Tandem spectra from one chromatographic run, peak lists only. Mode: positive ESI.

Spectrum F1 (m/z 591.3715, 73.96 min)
strong (>30%): 591.370
medium (5-30%): 80.948 90.977 158.964 216.921 226.950 545.360
weak (<5%): 69.070 82.945 192.211 244.172 316.294 392.351 434.135

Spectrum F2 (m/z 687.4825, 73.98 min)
strong (>30%): 687.481
medium (5-30%): 80.949 90.977 158.964 169.995 216.922 218.919 226.952 391.230
weak (<5%): 59.050 67.082 67.086 82.945 151.985

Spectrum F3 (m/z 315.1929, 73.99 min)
strong (>30%): 254.212 254.248 269.267
medium (5-30%): 62.982 102.948 116.964 144.995 163.005 255.216 270.243 270.270
weak (<5%): 240.232 255.157 268.263

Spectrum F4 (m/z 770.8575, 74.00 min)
strong (>30%): 90.977 158.964 184.074 226.951 468.740 482.754 496.770
medium (5-30%): 80.948 216.923 480.760 481.757 498.749 516.759 572.822

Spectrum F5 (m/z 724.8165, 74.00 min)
strong (>30%): 90.977 158.964 216.923 226.951 454.722 468.738 482.754 504.778 562.691 576.706
medium (5-30%): 80.948 440.707 542.702 590.721

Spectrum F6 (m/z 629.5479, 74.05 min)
strong (>30%): 629.550
medium (5-30%): 80.948 90.977 158.964 216.923 226.952 240.232 268.263 301.142 301.284 329.316
weak (<5%): 62.982 82.945 218.920

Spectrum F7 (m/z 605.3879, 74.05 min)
strong (>30%): 605.387
medium (5-30%): 80.948 90.977 216.923
weak (<5%): 81.984 82.945 153.139 158.964 206.894 226.951 510.924 563.371

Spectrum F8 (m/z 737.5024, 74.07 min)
strong (>30%): 737.503
medium (5-30%): 90.977 158.964 164.009 216.923 226.952
weak (<5%): 59.050 80.949 120.967 218.921 503.755 560.707 595.473 596.476

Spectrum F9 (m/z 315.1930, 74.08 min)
strong (>30%): 254.212 254.248
medium (5-30%): 62.983 90.977 102.949 116.964 144.995 163.006 255.157 255.214 269.267 270.243
weak (<5%): 268.264 270.270

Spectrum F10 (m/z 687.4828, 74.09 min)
strong (>30%): 687.480
medium (5-30%): 90.977 158.964 169.995 216.923 218.921 226.952
weak (<5%): 80.948 82.946 151.985 288.922 389.214 391.230 491.389

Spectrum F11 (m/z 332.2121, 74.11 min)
strong (>30%): 270.270 332.212
medium (5-30%): 269.267
weak (<5%): 80.948 85.946 98.984 119.951 131.987 132.958 268.264 271.273 322.902

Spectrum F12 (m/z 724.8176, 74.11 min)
strong (>30%): 90.977 158.964 226.951 454.723 468.738 482.754 562.694
medium (5-30%): 80.948 198.957 216.923 504.778 556.717 576.704 590.722

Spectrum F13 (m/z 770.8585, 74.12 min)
strong (>30%): 90.977 184.074 226.952 482.754 496.770
medium (5-30%): 66.945 80.948 158.964 216.923 468.738 480.757 498.755 516.759 572.824

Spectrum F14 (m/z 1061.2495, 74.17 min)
strong (>30%): 1061.251
medium (5-30%): 80.949 90.977 158.964 216.923 226.951
weak (<5%): 86.097 146.982 184.074 218.922 494.139 687.480 796.517 1055.696

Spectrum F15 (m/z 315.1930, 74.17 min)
strong (>30%): 254.212 254.248 269.267
medium (5-30%): 102.948 144.995 163.006 255.157 255.215 270.243 270.271
weak (<5%): 62.982 90.977 116.964 197.920

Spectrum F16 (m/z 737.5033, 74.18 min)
strong (>30%): 737.503
medium (5-30%): 80.948 90.977 158.964 216.924 226.951
weak (<5%): 82.946 83.086 120.966 164.009 494.736 574.710 595.478 596.477

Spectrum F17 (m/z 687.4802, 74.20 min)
strong (>30%): 687.482
medium (5-30%): 66.978 80.948 90.977 158.964 169.995 216.923 218.920 226.952
weak (<5%): 82.945 151.985 198.958 288.928 583.511

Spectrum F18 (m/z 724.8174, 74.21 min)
strong (>30%): 90.977 226.952 454.721 468.738 482.755 562.689 576.707
medium (5-30%): 80.948 158.964 216.923 484.736 504.776 549.811 590.722

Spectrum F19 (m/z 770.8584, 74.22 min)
strong (>30%): 90.977 158.964 184.073 226.952 468.738 482.754 496.770
medium (5-30%): 80.948 216.923 495.775 498.752 516.763 558.810 572.822

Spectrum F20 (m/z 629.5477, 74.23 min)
strong (>30%): 629.549
medium (5-30%): 80.948 90.977 158.964 226.951 240.232 268.263 301.140
weak (<5%): 59.050 198.957 216.924 218.921 301.286 329.315

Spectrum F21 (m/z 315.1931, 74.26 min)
strong (>30%): 254.212 254.248 269.267
medium (5-30%): 90.977 102.948 116.964 144.995 163.006 240.232 255.157 255.216 268.263 270.243
weak (<5%): 84.081

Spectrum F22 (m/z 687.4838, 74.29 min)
strong (>30%): 687.482
medium (5-30%): 90.977 158.964 169.995 216.924 218.921 226.953
weak (<5%): 80.949 82.946 139.862 151.985 237.049 404.956 526.631

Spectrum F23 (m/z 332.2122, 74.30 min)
strong (>30%): 332.212
medium (5-30%): 269.267 270.270
weak (<5%): 80.948 91.055 98.985 116.964 132.959 268.263 271.272 321.908 322.902

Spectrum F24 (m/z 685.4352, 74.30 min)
strong (>30%): 685.436
medium (5-30%): 80.948 82.945 90.977 158.964 164.009 216.923 218.920 226.952
weak (<5%): 62.983 120.967 208.893 435.811 522.468

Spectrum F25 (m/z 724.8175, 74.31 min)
strong (>30%): 90.977 454.723 468.739 482.754 576.706
medium (5-30%): 80.948 158.964 216.922 226.951 484.736 504.776 544.792 562.690 590.721

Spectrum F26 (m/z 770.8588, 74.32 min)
strong (>30%): 90.977 184.073 226.951 482.754 496.770
medium (5-30%): 80.948 158.964 216.923 468.738 481.758 483.754 498.750 516.758 572.820

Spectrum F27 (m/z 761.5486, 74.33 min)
strong (>30%): 90.977 158.964 198.974 216.923 226.951
medium (5-30%): 80.948 184.074 352.898 621.483
weak (<5%): 97.102 120.967 164.008 218.920 435.185

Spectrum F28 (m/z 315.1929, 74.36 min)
strong (>30%): 254.212 254.248 269.267
medium (5-30%): 102.949 116.964 144.995 163.006 240.233 255.215 255.252 268.263 270.243
weak (<5%): 255.157 308.809

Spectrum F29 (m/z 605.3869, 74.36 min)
strong (>30%): 605.388
medium (5-30%): 80.948 90.977 216.923 226.952
weak (<5%): 82.946 128.954 158.964 206.894 218.922 329.204 405.873 520.642

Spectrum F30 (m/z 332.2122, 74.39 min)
strong (>30%): 332.212
medium (5-30%): 269.267 270.270
weak (<5%): 80.949 98.985 119.951 131.988 132.958 144.959 240.269 268.263 271.273 272.221 322.902

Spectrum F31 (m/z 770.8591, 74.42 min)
strong (>30%): 90.977 226.951 468.739 482.755 496.770
medium (5-30%): 80.948 158.964 184.073 216.923 480.759 498.752 516.759 558.806 572.821

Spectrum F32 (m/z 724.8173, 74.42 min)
strong (>30%): 90.977 226.952 454.721 468.738 482.754 562.693 576.705
medium (5-30%): 80.948 158.964 216.923 504.778 519.767 556.716 590.722

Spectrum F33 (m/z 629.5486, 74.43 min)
strong (>30%): 90.977 240.233 268.263 629.552
medium (5-30%): 80.948 158.964 216.923 226.952 301.142 301.285 329.315
weak (<5%): 82.945 218.920 230.939

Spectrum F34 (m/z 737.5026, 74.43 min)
strong (>30%): 737.503
medium (5-30%): 90.977 158.964 216.924 226.951
weak (<5%): 57.071 80.949 120.967 164.009 198.958 439.917 494.736 595.473 596.470

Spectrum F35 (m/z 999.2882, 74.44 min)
strong (>30%): 90.977 158.964 226.952 999.291
medium (5-30%): 80.948 82.945 146.982 216.924 218.920 225.043 236.837 578.800 687.476 796.524

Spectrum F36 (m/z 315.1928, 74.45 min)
strong (>30%): 254.212 254.248 269.267
medium (5-30%): 62.982 102.949 116.964 144.995 163.005 255.156 255.215
weak (<5%): 240.233 268.264 270.242 270.271

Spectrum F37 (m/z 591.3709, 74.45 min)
strong (>30%): 591.370
medium (5-30%): 80.948 90.977 226.950
weak (<5%): 82.945 158.964 200.952 216.922 387.010 391.902 405.873 423.880 475.960 545.363

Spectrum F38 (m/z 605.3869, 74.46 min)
strong (>30%): 605.387
medium (5-30%): 80.949 90.977 216.923 226.951
weak (<5%): 114.921 158.964 206.894 218.921 237.252

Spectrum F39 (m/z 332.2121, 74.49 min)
strong (>30%): 270.270 332.212
medium (5-30%): 269.267
weak (<5%): 80.948 85.946 98.985 103.956 131.988 132.959 144.959 248.103 268.263 271.273 322.903

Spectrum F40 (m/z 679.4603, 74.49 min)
strong (>30%): 679.461
medium (5-30%): 90.977 148.014 226.951 528.687 562.694 576.706
weak (<5%): 158.964 216.922 534.661 546.703 548.678 560.705 572.504

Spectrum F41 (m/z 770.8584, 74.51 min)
strong (>30%): 90.977 226.952 468.738 482.754 496.770
medium (5-30%): 158.964 184.074 216.922 454.723 483.756 498.750 516.761 558.808 572.823

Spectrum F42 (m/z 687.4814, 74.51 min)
strong (>30%): 687.481
medium (5-30%): 80.949 90.977 151.986 158.964 169.995 216.924 218.921 226.951
weak (<5%): 59.050 62.983 82.946 198.958 391.232

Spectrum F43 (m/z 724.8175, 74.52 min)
strong (>30%): 90.977 226.952 454.723 468.738 482.754 504.780 576.706
medium (5-30%): 158.964 518.794 519.765 544.792 556.715 562.689 590.726

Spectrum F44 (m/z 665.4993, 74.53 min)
strong (>30%): 148.013 540.475 558.486
medium (5-30%): 90.977 130.003 158.964 198.957 216.922 226.951 541.479 548.678 559.490
weak (<5%): 80.948 500.484

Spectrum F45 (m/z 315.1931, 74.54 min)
strong (>30%): 254.212 254.248 269.267
medium (5-30%): 62.982 102.949 116.964 144.995 163.006 255.215 270.243
weak (<5%): 84.081 197.921 218.191 240.232

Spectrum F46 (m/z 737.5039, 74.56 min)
strong (>30%): 737.503
medium (5-30%): 80.949 90.977 158.964 216.923 226.951
weak (<5%): 82.946 120.966 164.009 218.921 237.198 243.941 504.753 596.476

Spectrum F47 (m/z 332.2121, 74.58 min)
strong (>30%): 332.212
medium (5-30%): 269.267 270.270
weak (<5%): 66.947 80.949 98.985 102.948 103.956 131.987 132.959 144.959 268.263 271.273 322.902

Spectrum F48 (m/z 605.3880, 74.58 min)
strong (>30%): 605.387
medium (5-30%): 80.948 90.977 216.923
weak (<5%): 82.946 128.954 158.964 206.894 218.922 226.951 332.841

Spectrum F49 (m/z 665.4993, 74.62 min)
strong (>30%): 148.013 540.475 558.486
medium (5-30%): 90.977 130.003 158.964 198.957 226.951 541.479 559.489
weak (<5%): 80.948 216.923 500.485 548.673

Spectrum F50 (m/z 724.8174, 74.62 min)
strong (>30%): 90.977 226.952 454.723 468.739 482.754 576.707
medium (5-30%): 80.948 158.964 216.923 504.777 519.763 556.715 562.690 590.720

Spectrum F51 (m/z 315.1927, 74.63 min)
strong (>30%): 254.212 254.248 269.267
medium (5-30%): 102.949 116.964 144.995 163.006 255.158 255.214 270.243
weak (<5%): 62.983 66.970 90.977 268.264

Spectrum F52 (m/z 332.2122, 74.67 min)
strong (>30%): 332.212
medium (5-30%): 269.267 270.270
weak (<5%): 80.948 85.946 98.985 103.956 131.988 144.959 268.263 271.273 272.223 321.907 322.902

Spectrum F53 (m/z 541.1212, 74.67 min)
strong (>30%): 541.121
medium (5-30%): 59.050 80.949 82.946 90.977 158.964 218.921 355.137
weak (<5%): 101.060 200.954 216.923 226.954 381.155 398.015

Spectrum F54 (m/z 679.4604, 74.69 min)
strong (>30%): 679.461
medium (5-30%): 90.977 148.013 528.687 562.694 576.708
weak (<5%): 158.964 216.923 226.951 534.663 548.678 554.492 560.721 572.505

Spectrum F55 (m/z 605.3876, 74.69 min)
strong (>30%): 605.387
medium (5-30%): 80.948 90.977 216.923
weak (<5%): 128.953 158.964 206.894 222.820 226.951 296.770 313.814 493.720 534.654

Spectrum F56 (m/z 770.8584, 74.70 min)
strong (>30%): 90.977 158.964 226.952 468.739 482.755 496.771
medium (5-30%): 80.948 184.073 216.923 454.723 495.772 516.761 558.805 572.823

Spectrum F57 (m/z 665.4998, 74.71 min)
strong (>30%): 148.013 540.475 558.486
medium (5-30%): 90.977 130.003 198.957 226.951 541.479 548.676 559.489
weak (<5%): 67.096 80.948 158.964 216.923

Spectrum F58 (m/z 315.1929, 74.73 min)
strong (>30%): 254.212 254.248 269.267
medium (5-30%): 90.977 102.949 144.995 163.006 255.157 255.215 268.264 270.243
weak (<5%): 116.964 270.270 308.809

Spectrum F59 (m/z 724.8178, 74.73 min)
strong (>30%): 66.914 90.977 158.964 226.952 454.723 468.738 482.754 504.777 562.693 576.707
medium (5-30%): 216.923 440.706 484.733 549.812

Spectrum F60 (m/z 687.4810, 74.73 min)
strong (>30%): 687.482
medium (5-30%): 80.949 90.977 158.964 169.995 216.922 226.952
weak (<5%): 82.946 151.985 218.921 374.260 493.023 526.630 655.810

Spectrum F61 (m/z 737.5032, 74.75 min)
strong (>30%): 737.502
medium (5-30%): 80.949 90.977 158.964 164.009 216.923 226.952
weak (<5%): 62.982 69.070 82.945 120.967 495.742 508.276 596.471

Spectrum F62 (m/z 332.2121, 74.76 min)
strong (>30%): 332.212
medium (5-30%): 269.267 270.270
weak (<5%): 80.948 85.946 98.985 103.956 131.988 132.959 144.959 268.263 271.273 321.906 322.902

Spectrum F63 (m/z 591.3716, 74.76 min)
strong (>30%): 591.371
medium (5-30%): 80.948 90.977 158.964 226.951 545.360
weak (<5%): 51.017 57.071 82.945 216.922 236.066 254.267 279.923 387.009

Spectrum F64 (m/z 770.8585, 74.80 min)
strong (>30%): 90.977 184.073 226.952 468.739 482.754 496.771
medium (5-30%): 80.948 158.964 216.923 481.755 498.749 516.760 558.805 572.822

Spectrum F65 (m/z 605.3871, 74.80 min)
strong (>30%): 605.387
medium (5-30%): 80.948 90.977 216.923
weak (<5%): 62.982 82.945 158.964 206.894 226.951 261.326 264.852

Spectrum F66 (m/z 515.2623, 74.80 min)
strong (>30%): 515.263
medium (5-30%): 90.977 158.964
weak (<5%): 59.050 80.948 107.967 164.921 176.992 226.952 395.314 398.747 412.760 447.293 471.285

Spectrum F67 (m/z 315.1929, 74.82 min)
strong (>30%): 254.212 254.248 269.267
medium (5-30%): 62.983 102.948 144.995 163.006 240.231 255.157 255.214 255.252 268.264 270.243 270.271

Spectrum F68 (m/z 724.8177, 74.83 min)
strong (>30%): 90.977 226.952 454.722 468.739 482.754 504.779 576.707
medium (5-30%): 80.948 158.964 216.923 544.789 556.715 562.692 590.721

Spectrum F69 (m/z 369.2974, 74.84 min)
strong (>30%): 369.298
medium (5-30%): 90.977 326.853 344.863
weak (<5%): 59.050 80.949 82.945 101.060 164.921 183.063 203.882 232.908 301.141 307.245

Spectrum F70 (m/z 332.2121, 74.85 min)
strong (>30%): 332.212
medium (5-30%): 269.267 270.270
weak (<5%): 80.948 98.985 103.956 131.987 132.959 248.102 268.263 271.273 321.907 322.902

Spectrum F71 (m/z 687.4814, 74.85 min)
strong (>30%): 687.482
medium (5-30%): 80.948 90.977 151.986 158.964 169.995 216.923 218.921 226.952
weak (<5%): 59.050 62.983 82.945 441.086 511.883

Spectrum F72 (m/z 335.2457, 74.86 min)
strong (>30%): 238.217 274.193 303.141
medium (5-30%): 62.983 80.948 90.977 102.949 103.956 132.959 201.864 219.876 236.879 254.888 308.806

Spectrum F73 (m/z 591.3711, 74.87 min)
strong (>30%): 591.372
medium (5-30%): 80.948 90.977 545.362
weak (<5%): 82.945 89.060 158.964 216.922 226.951 387.012 405.873 413.904 429.284 536.671

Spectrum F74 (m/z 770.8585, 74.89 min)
strong (>30%): 226.952 468.739 482.754 496.770
medium (5-30%): 80.948 90.977 158.964 184.073 216.923 481.757 498.749 516.760 558.809 572.821

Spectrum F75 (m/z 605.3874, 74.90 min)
strong (>30%): 605.388
medium (5-30%): 80.948 90.977 216.923
weak (<5%): 110.119 127.916 128.954 158.964 198.998 206.893 226.952 332.917 368.900 534.797

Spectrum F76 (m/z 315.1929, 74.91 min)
strong (>30%): 254.212 254.248 269.267
medium (5-30%): 62.982 90.977 102.948 116.964 144.995 163.006 255.216 270.243
weak (<5%): 197.920 255.157 268.265

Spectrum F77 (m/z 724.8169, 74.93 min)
strong (>30%): 90.977 158.964 226.952 454.722 468.738 482.754 504.777 562.693 576.709
medium (5-30%): 80.948 440.708 505.750 556.715 590.725

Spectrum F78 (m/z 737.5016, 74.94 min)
strong (>30%): 737.502
medium (5-30%): 80.948 90.977 158.964 216.924 226.951
weak (<5%): 62.983 81.070 82.945 120.967 164.008 198.975 595.469 596.477

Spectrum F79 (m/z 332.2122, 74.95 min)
strong (>30%): 332.212
medium (5-30%): 269.267 270.270
weak (<5%): 80.948 98.985 103.956 116.964 131.988 132.958 144.959 268.263 271.273 321.907 322.902

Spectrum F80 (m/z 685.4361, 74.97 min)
strong (>30%): 685.437
medium (5-30%): 80.948 82.945 90.977 158.964 164.009 216.923 218.920 226.952
weak (<5%): 69.070 120.966 208.891 299.064 521.457

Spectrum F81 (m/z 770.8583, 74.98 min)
strong (>30%): 226.952 468.738 482.754 496.770
medium (5-30%): 90.977 158.964 184.073 216.923 481.756 483.755 498.753 516.758 558.806 572.821

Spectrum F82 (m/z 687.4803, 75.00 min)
strong (>30%): 687.481
medium (5-30%): 80.949 90.977 158.964 169.995 218.920 226.952
weak (<5%): 59.050 62.983 82.946 101.061 151.985 216.924 524.659

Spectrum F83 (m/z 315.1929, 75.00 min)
strong (>30%): 254.212 254.248 269.267
medium (5-30%): 62.982 90.977 102.948 116.964 163.005 255.215 270.243
weak (<5%): 144.995 240.232 255.156 270.271

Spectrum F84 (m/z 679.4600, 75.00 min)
strong (>30%): 679.460
medium (5-30%): 90.977 148.014 528.688 562.693 576.708
weak (<5%): 80.948 158.964 226.951 548.673 554.490 560.720 563.686 572.502

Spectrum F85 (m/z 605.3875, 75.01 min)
strong (>30%): 605.387
medium (5-30%): 80.948 90.977 216.923
weak (<5%): 82.945 158.964 206.894 226.952 290.813 423.882 505.292

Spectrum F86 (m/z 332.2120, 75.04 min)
strong (>30%): 332.212
medium (5-30%): 269.267 270.270
weak (<5%): 80.948 85.946 98.985 103.956 131.988 132.959 268.264 271.273 321.906 322.902

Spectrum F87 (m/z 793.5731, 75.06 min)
strong (>30%): 271.094 733.552 763.563
medium (5-30%): 86.097 90.977 146.982 226.952 257.077 719.535 732.542 747.529 762.554 764.567 793.581

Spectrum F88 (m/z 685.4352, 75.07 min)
strong (>30%): 216.923 685.437
medium (5-30%): 80.949 82.946 90.977 158.964 164.009 218.920 226.952
weak (<5%): 120.966 208.891 521.455 522.465 544.443

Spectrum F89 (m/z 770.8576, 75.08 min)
strong (>30%): 90.977 226.952 468.738 482.754 496.770
medium (5-30%): 158.964 184.073 216.923 481.756 483.753 497.772 498.750 516.758 572.820

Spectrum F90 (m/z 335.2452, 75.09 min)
strong (>30%): 238.216 274.193 303.142
medium (5-30%): 62.983 80.948 90.977 131.987 132.959 208.883 219.876 308.807 309.814 320.905 324.900

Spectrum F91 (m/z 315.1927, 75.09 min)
strong (>30%): 254.212 254.248 269.267
medium (5-30%): 62.982 102.949 116.964 144.995 163.005 240.232 255.158 255.214 268.263 270.242
weak (<5%): 270.270

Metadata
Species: Bathymodiolus puteoserpentis
Acquired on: Q Exactive
Study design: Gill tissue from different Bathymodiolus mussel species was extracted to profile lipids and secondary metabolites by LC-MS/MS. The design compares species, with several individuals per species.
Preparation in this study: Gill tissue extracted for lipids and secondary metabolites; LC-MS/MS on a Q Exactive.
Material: gill tissue
Project: Bathymodiolus comp
Tags: metabolomics
